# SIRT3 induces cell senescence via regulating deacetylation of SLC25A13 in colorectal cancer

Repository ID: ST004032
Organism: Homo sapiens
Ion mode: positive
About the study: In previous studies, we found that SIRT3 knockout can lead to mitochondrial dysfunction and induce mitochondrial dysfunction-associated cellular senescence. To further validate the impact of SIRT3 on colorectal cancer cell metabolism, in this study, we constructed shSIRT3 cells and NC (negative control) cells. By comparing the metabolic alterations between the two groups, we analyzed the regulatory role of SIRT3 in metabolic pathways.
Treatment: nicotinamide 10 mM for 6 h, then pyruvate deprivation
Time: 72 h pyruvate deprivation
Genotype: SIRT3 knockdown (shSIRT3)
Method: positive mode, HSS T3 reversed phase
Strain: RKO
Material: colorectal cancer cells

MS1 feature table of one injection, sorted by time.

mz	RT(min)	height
147.0646	3.62	3.9e5
81.0702	3.63	5.3e6
740.1822	3.63	1.7e6
660.9963	3.63	1.2e6
219.1327	3.63	5.0e5
233.1120	3.65	2.4e6
205.0890	3.65	5.7e5
182.0721	3.65	4.7e5
168.0759	3.65	3.8e5
132.0973	3.66	4.1e6
188.0533	3.66	1.5e6
418.3140	3.66	4.4e5
90.5260	3.66	3.8e5
297.1654	3.69	1.6e6
331.1355	3.69	1.4e6
86.0993	3.69	9.1e5
347.1443	3.69	6.2e5
353.1174	3.69	5.0e5
258.1071	3.71	3.7e6
138.0543	3.71	2.5e6
423.1711	3.71	1.4e6
167.0688	3.71	9.3e5
102.0549	3.72	3.6e6
118.0860	3.72	3.5e6
132.0517	3.72	1.5e6
140.0699	3.72	8.4e5
441.1342	3.72	4.2e5
75.0317	3.72	3.7e5
263.1950	3.74	1.5e6
741.1840	3.74	4.9e5
169.0488	3.74	3.8e5
159.0644	3.74	3.8e5
101.0961	3.75	4.6e6
126.0658	3.75	2.5e6
150.0766	3.75	9.4e5
86.0941	3.75	7.3e5
259.1107	3.75	5.3e5
109.0647	3.75	4.7e5
95.0492	3.77	2.7e6
376.1693	3.77	1.7e6
129.0543	3.77	1.0e6
86.0995	3.77	9.7e5
394.0877	3.77	9.0e5
148.0466	3.77	5.8e5
456.1352	3.77	4.6e5
313.1741	3.77	4.4e5
156.1012	3.77	4.1e5
154.0830	3.78	1.7e6
132.1514	3.78	1.3e6
132.0533	3.78	1.1e6
263.1587	3.78	8.1e5
132.1125	3.78	6.0e5
84.0446	3.80	6.0e6
346.1226	3.81	1.2e6
96.8412	3.81	5.1e5
157.1216	3.81	4.3e5
119.0488	3.82	4.1e6
344.1086	3.82	3.6e6
155.1059	3.82	4.7e5
325.0413	3.82	4.5e5
515.1087	3.82	4.3e5
113.0301	3.82	4.1e5
184.0725	3.82	3.9e5
153.0400	3.84	1.2e6
79.0215	3.84	1.1e6
222.0783	3.84	8.3e5
182.0713	3.84	7.5e5
155.0807	3.84	5.6e5
102.9702	3.85	9.3e5
140.0699	3.85	8.0e5
308.0797	3.87	1.8e6
111.0439	3.87	9.8e5
154.0856	3.87	4.2e5
613.1557	3.88	2.6e6
247.1276	3.88	4.9e5
789.1582	3.90	2.7e6
204.0621	3.90	1.6e6
213.1222	3.90	6.6e5
121.0644	3.91	2.4e6
95.0492	3.93	4.9e6
118.0860	3.93	3.9e6
426.1483	3.93	1.7e6
363.1529	3.93	1.6e6
137.0591	3.93	1.1e6
183.0771	3.93	7.3e5
218.1012	3.93	5.3e5
308.5807	3.93	4.7e5
113.0303	3.93	3.9e5
307.5832	3.94	5.2e6
132.0650	3.94	3.7e6
90.0551	3.94	3.3e6
103.0389	3.94	2.9e6
124.0389	3.94	2.1e6
130.0858	3.94	1.8e6
154.0466	3.94	1.0e6
790.1611	3.94	9.7e5
88.0395	3.94	5.3e5
160.0961	3.94	5.3e5
103.0541	3.94	4.9e5
77.0388	3.94	4.2e5
625.1117	3.94	3.7e5
118.0648	3.96	4.9e5
259.1023	4.00	7.4e5
374.1187	4.00	4.4e5
132.0962	4.00	3.7e5
255.0796	4.02	4.0e5
116.0703	4.03	3.1e6
113.0303	4.03	5.6e5
102.0549	4.04	3.9e6
143.0332	4.04	3.0e6
126.0545	4.04	2.3e6
129.0541	4.04	1.2e6
176.0909	4.04	6.6e5
397.0823	4.06	5.2e5
264.1428	4.08	1.5e6
424.1360	4.08	7.1e5
253.1168	4.08	4.2e5
132.0762	4.09	7.3e5
231.0827	4.09	4.9e5
226.1272	4.09	3.8e5
204.1220	4.10	5.5e5
260.1591	4.13	4.3e5
136.0612	4.15	2.4e6
424.0995	4.15	1.3e6
185.1640	4.15	4.3e5
205.0631	4.16	5.4e6
243.0397	4.16	1.2e6
146.0522	4.16	7.9e5
221.0579	4.18	3.2e6
140.0699	4.18	8.2e5
101.0597	4.19	1.6e6
108.0419	4.19	7.3e5
143.0696	4.19	4.3e5
136.0751	4.21	2.9e6
154.0855	4.24	5.4e5
96.0081	4.25	2.4e6
332.0735	4.27	8.2e5
216.0856	4.28	6.5e5
102.0549	4.30	2.8e6
171.0617	4.31	4.4e5
87.0806	4.33	2.7e6
108.0443	4.33	1.3e6
372.5429	4.33	5.1e5
96.0081	4.34	2.8e6
136.0612	4.34	2.1e6
113.0302	4.34	1.2e6
278.5710	4.34	6.6e5
131.0698	4.34	6.6e5
329.0273	4.34	6.2e5
169.0963	4.34	5.3e5
118.0860	4.36	3.5e6
176.0368	4.37	2.3e6
97.0284	4.37	2.2e6
364.1152	4.37	8.3e5
112.9949	4.37	4.5e5
96.0081	4.40	3.6e6
102.0549	4.40	3.3e6
345.0002	4.40	1.8e6
151.0744	4.40	4.6e5
346.9999	4.42	5.9e5
215.1379	4.42	5.1e5
85.0479	4.42	4.7e5
143.0809	4.42	4.6e5
118.0860	4.43	3.7e6
380.1101	4.43	4.5e5
424.0996	4.45	1.2e6
246.0726	4.45	6.1e5
281.0786	4.46	1.4e6
267.0455	4.46	4.5e5
124.0389	4.48	2.2e6
786.1226	4.48	4.7e5
343.9919	4.49	3.6e6
97.0285	4.49	2.2e6
264.0489	4.49	1.5e6
156.1376	4.49	1.4e6
511.1259	4.51	5.1e6
542.0549	4.51	4.4e6
96.0081	4.51	4.1e6
114.0313	4.51	1.8e6
95.0241	4.51	1.5e6
508.1172	4.51	1.2e6
386.0829	4.51	1.0e6
787.1292	4.51	4.8e5
268.0543	4.51	3.8e5
133.0489	4.52	2.2e6
578.0311	4.52	1.1e6
348.0684	4.52	7.1e5
630.1510	4.52	6.4e5
516.1032	4.52	6.0e5
260.1591	4.52	4.6e5
545.0630	4.52	4.2e5
429.1157	4.52	4.0e5
85.0286	4.54	3.4e6
283.0311	4.54	2.2e6
344.1320	4.54	8.4e5
113.0395	4.54	8.4e5
241.1533	4.54	4.9e5
288.2014	4.55	1.1e6
118.0860	4.57	3.6e6
126.0545	4.57	2.1e6
112.0504	4.61	1.7e6
322.0752	4.63	5.0e5
322.1049	4.64	2.8e6
338.0997	4.66	4.0e6
113.0231	4.66	8.5e5
140.0699	4.70	6.8e5
90.0915	4.75	1.4e6
240.1078	4.76	7.9e5
125.0229	4.80	6.3e5
142.0492	4.80	4.7e5
174.0753	4.84	4.0e5
211.1289	4.85	5.1e5
188.0534	4.90	2.8e6
353.1174	4.90	1.7e6
204.0273	4.90	4.9e5
149.0451	4.90	3.7e5
331.1356	4.91	1.7e6
167.0689	4.91	1.1e6
167.0556	4.91	4.8e5
98.9842	4.93	2.5e6
166.0671	4.97	6.1e5
192.0858	5.00	8.5e5
124.0389	5.04	2.0e6
164.0559	5.04	4.7e5
242.1122	5.10	1.1e6
126.0658	5.12	2.9e6
342.0712	5.12	6.7e5
191.0476	5.12	4.9e5
203.1381	5.12	3.7e5
90.9478	5.16	3.0e6
258.0530	5.16	1.1e6
228.0967	5.18	5.3e5
101.0345	5.18	3.8e5
143.1060	5.21	4.7e5
141.0539	5.25	4.0e5
190.1065	5.27	5.8e5
314.1216	5.30	1.5e6
140.0699	5.36	8.4e5
243.9765	5.37	3.8e5
271.2253	5.39	4.3e5
238.1061	5.39	3.9e5
221.0910	5.40	8.2e5
124.0389	5.43	1.9e6
238.0922	5.46	7.8e5
244.0804	5.46	4.9e5
294.1530	5.58	3.7e6
276.1427	5.58	9.9e5
333.5623	5.60	8.1e5
359.0153	5.61	7.4e5
295.0942	5.61	3.9e5
664.1126	5.63	2.7e6
84.0446	5.64	5.8e6
542.0656	5.66	5.1e5
359.5184	5.67	3.8e5
362.1536	5.67	3.7e5
118.9423	5.69	1.2e6
141.9580	5.70	3.7e6
90.9478	5.70	3.3e6
115.0750	5.75	6.0e5
140.0698	5.76	5.9e5
118.0860	5.79	3.2e6
152.0559	5.82	4.3e6
79.0182	5.82	5.0e5
204.1220	5.88	2.1e6
216.0856	5.91	1.1e6
115.0750	5.91	5.6e5
113.0343	5.96	6.0e6
635.1375	5.97	7.3e5
242.5607	5.97	4.9e5
203.1380	5.97	4.9e5
315.0788	5.99	9.1e5
306.9098	5.99	5.6e5
96.8408	5.99	4.3e5
338.0628	5.99	3.9e5
484.1141	6.00	2.5e6
298.5683	6.00	1.4e6
311.5422	6.00	1.0e6
640.1124	6.00	5.2e5
113.0343	6.02	6.1e6
666.0665	6.02	9.5e5
326.0549	6.02	8.8e5
149.0226	6.02	8.8e5
76.7697	6.02	7.0e5
355.0720	6.02	4.0e5
275.5656	6.03	1.4e6
76.0396	6.03	9.8e5
339.0547	6.03	7.1e5
667.0727	6.03	6.8e5
364.1148	6.03	6.8e5
188.1271	6.03	5.9e5
269.5655	6.03	5.3e5
264.1427	6.05	4.5e6
333.5370	6.05	1.8e6
639.6114	6.05	9.4e5
96.8417	6.05	8.1e5
335.0405	6.05	6.2e5
307.6016	6.05	5.5e5
538.1245	6.05	4.3e5
90.9478	6.06	3.3e6
334.0409	6.06	1.8e6
246.1323	6.06	1.3e6
364.0628	6.06	9.1e5
311.1222	6.06	4.7e5
112.0503	6.08	1.6e6
351.5256	6.08	4.8e5
196.0019	6.11	4.0e5
298.1128	6.15	1.2e6
100.1121	6.21	8.6e5
107.9503	6.24	1.8e6
95.0856	6.24	1.3e6
102.0549	6.30	3.9e6
135.9448	6.30	3.1e6
125.9606	6.30	1.7e6
163.9394	6.30	1.4e6
136.9526	6.30	1.2e6
140.0699	6.30	7.3e5
153.9552	6.32	1.7e6
172.0959	6.32	1.0e6
251.0625	6.35	1.1e6
84.9599	6.35	7.2e5
118.0860	6.39	3.3e6
101.0345	6.45	3.8e5
101.0961	6.53	5.5e6
221.1525	6.56	7.2e5
115.0750	6.63	5.6e5
87.0442	6.64	2.0e6
185.0912	6.64	4.0e5
108.9581	6.69	7.4e5
90.9478	6.70	3.8e6
306.0792	6.70	4.8e5
181.9499	6.72	6.6e5
427.3759	6.72	5.2e5
153.0531	6.73	9.4e5
112.0503	6.78	3.5e6
153.0400	6.78	4.2e5
371.0992	6.79	8.9e5
541.1973	6.81	6.0e5
515.2071	6.84	1.2e6
220.0627	6.84	5.9e5
112.0503	6.85	5.1e6
258.1071	6.85	3.7e6
90.0632	6.87	1.2e6
82.0735	6.89	5.9e5
156.9653	6.94	4.0e5
109.1010	6.97	1.3e6
116.1148	6.97	1.2e6
99.5311	6.97	6.8e5
129.1269	6.97	5.2e5
199.1683	7.00	1.7e6
279.1576	7.00	9.3e5
300.0745	7.01	5.6e5
383.1110	7.01	5.0e5
201.0646	7.03	5.8e6
401.1216	7.03	1.8e6
192.0593	7.03	1.1e6
83.0858	7.03	9.4e5
115.0750	7.03	5.3e5
100.0838	7.04	9.6e5
131.9737	7.04	8.6e5
194.0651	7.04	4.1e5
385.1267	7.06	4.1e6
170.0645	7.06	3.3e6
89.9400	7.06	5.9e5
198.0864	7.06	4.9e5
201.5665	7.07	9.2e5
176.9710	7.09	1.3e6
515.1088	7.09	5.2e5
189.1224	7.09	4.3e5
359.1050	7.12	3.8e5
148.9763	7.13	1.5e6
85.0650	7.18	1.8e6
457.1541	7.19	6.0e5
115.0750	7.19	5.4e5
117.0543	7.21	1.8e6
287.2200	7.21	3.9e5
81.0338	7.22	1.6e6
229.0807	7.22	1.0e6
151.0607	7.24	5.6e6
327.9970	7.24	8.7e5
188.1272	7.24	7.0e5
158.1168	7.24	5.5e5
99.0441	7.25	2.9e6
114.0377	7.25	7.2e5
116.1067	7.25	6.5e5
252.0657	7.25	5.6e5
177.9914	7.25	5.1e5
145.1216	7.25	4.1e5
123.0801	7.25	3.9e5
251.0625	7.30	5.6e6
204.1221	7.30	1.9e6
239.1013	7.30	5.9e5
244.0803	7.31	1.1e6
173.0426	7.33	9.8e5
223.9872	7.33	6.1e5
278.0856	7.36	4.8e5
161.9688	7.37	6.5e5
115.0750	7.37	5.7e5
140.0675	7.39	3.8e5
219.1732	7.40	4.1e5
91.0391	7.43	8.5e5
